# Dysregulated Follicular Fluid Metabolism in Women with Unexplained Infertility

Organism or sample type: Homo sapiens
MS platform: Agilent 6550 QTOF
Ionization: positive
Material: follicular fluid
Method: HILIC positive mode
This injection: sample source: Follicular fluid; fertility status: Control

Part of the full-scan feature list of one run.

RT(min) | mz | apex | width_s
2.66 | 460.2539 | 8.5e2 | 14
2.67 | 255.0991 | 3.5e3 | 35
2.67 | 172.1309 | 3.0e3 | 30
2.67 | 423.2220 | 2.8e3 | 30
2.67 | 212.0931 | 2.8e3 | 91
2.67 | 218.0834 | 1.7e3 | 25
2.67 | 581.5665 | 1.7e3 | 22
2.67 | 397.2079 | 1.4e3 | 34
2.67 | 127.0715 | 1.3e3 | 49
2.67 | 348.1537 | 1.3e3 | 26
2.67 | 672.5188 | 1.3e3 | 154
2.67 | 230.1726 | 1.3e3 | 34
2.67 | 337.1543 | 1.2e3 | 31
2.67 | 366.1722 | 1.2e3 | 34
2.67 | 624.5343 | 1.1e3 | 87
2.67 | 337.2281 | 1.1e3 | 19
2.67 | 541.4432 | 1.1e3 | 78
2.67 | 227.1459 | 1.1e3 | 13
2.67 | 425.2053 | 1.1e3 | 35
2.67 | 298.1456 | 1.0e3 | 13
2.67 | 458.3456 | 9.9e2 | 93
2.67 | 254.1042 | 9.7e2 | 17
2.67 | 348.1913 | 9.4e2 | 17
2.67 | 264.1037 | 9.2e2 | 21
2.67 | 114.8913 | 9.2e2 | 35
2.67 | 236.9927 | 8.8e2 | 28
2.67 | 265.0005 | 8.8e2 | 22
2.67 | 326.1727 | 8.7e2 | 20
2.67 | 404.1431 | 8.5e2 | 14
2.67 | 462.2338 | 8.5e2 | 15
2.67 | 252.1199 | 8.3e2 | 32
2.67 | 682.4927 | 7.9e2 | 34
2.72 | 204.0666 | 2.8e3 | 32
2.72 | 311.1603 | 2.2e3 | 29
2.72 | 609.5977 | 1.7e3 | 30
2.72 | 380.1849 | 1.7e3 | 22
2.72 | 416.2102 | 1.4e3 | 30
2.72 | 439.2177 | 1.3e3 | 13
2.72 | 139.0849 | 1.2e3 | 29
2.72 | 335.1835 | 1.2e3 | 21
2.72 | 140.0792 | 1.1e3 | 30
2.72 | 181.1324 | 1.1e3 | 17
2.72 | 319.1323 | 1.1e3 | 43
2.72 | 168.0746 | 1.1e3 | 17
2.72 | 327.1994 | 1.1e3 | 70
2.72 | 765.5700 | 1.0e3 | 48
2.72 | 240.2294 | 9.6e2 | 17
2.72 | 195.1475 | 9.3e2 | 34
2.72 | 666.6453 | 8.8e2 | 18
2.72 | 295.0160 | 8.7e2 | 20
2.72 | 770.5276 | 8.7e2 | 18
2.72 | 210.0855 | 8.5e2 | 14
2.72 | 419.1908 | 8.4e2 | 21
2.72 | 174.1220 | 7.8e2 | 20
2.72 | 594.5929 | 7.5e2 | 14
2.79 | 132.1002 | 3.2e3 | 25
2.79 | 192.1205 | 2.5e3 | 31
2.79 | 354.0844 | 1.7e3 | 109
2.79 | 439.3780 | 1.3e3 | 62
2.79 | 610.6151 | 1.3e3 | 58
2.79 | 638.6152 | 1.2e3 | 15
2.79 | 374.7311 | 1.0e3 | 51
2.79 | 330.1454 | 9.9e2 | 28
2.79 | 271.2166 | 9.9e2 | 82
2.79 | 246.1317 | 8.8e2 | 23
2.83 | 243.0818 | 2.6e3 | 25
2.83 | 778.5434 | 1.7e3 | 34
2.83 | 536.1599 | 1.7e3 | 118
2.83 | 305.0826 | 1.6e3 | 25
2.83 | 680.4938 | 1.3e3 | 76
2.83 | 812.3860 | 1.2e3 | 36
2.83 | 737.5385 | 1.1e3 | 48
2.83 | 453.1930 | 1.1e3 | 7
2.83 | 179.0814 | 9.4e2 | 30
2.83 | 740.4520 | 7.8e2 | 20
2.84 | 151.0593 | 8.0e3 | 19
2.84 | 540.4396 | 3.3e3 | 145
2.84 | 115.1217 | 2.8e3 | 91
2.84 | 452.3899 | 2.1e3 | 140
2.84 | 283.1011 | 1.3e3 | 15
2.84 | 301.1365 | 1.1e3 | 45
2.84 | 608.2648 | 9.1e2 | 15
2.84 | 716.5425 | 7.4e2 | 36
2.86 | 158.1158 | 5.6e3 | 35
2.86 | 162.0741 | 3.9e3 | 25
2.86 | 701.4869 | 3.4e3 | 31
2.86 | 144.1015 | 2.5e3 | 32
2.86 | 216.1568 | 2.4e3 | 28
2.86 | 396.1590 | 2.3e3 | 15
2.86 | 112.8943 | 1.9e3 | 99
2.86 | 679.5039 | 1.7e3 | 28
2.86 | 152.0691 | 1.7e3 | 114
2.86 | 172.0930 | 1.6e3 | 25
2.86 | 257.1093 | 1.6e3 | 25
2.86 | 576.3644 | 1.3e3 | 21
2.86 | 272.1485 | 1.2e3 | 106
2.86 | 321.1640 | 1.2e3 | 32
2.86 | 310.1298 | 1.1e3 | 22
2.86 | 270.0497 | 9.7e2 | 22
2.90 | 699.4000 | 1.9e3 | 39
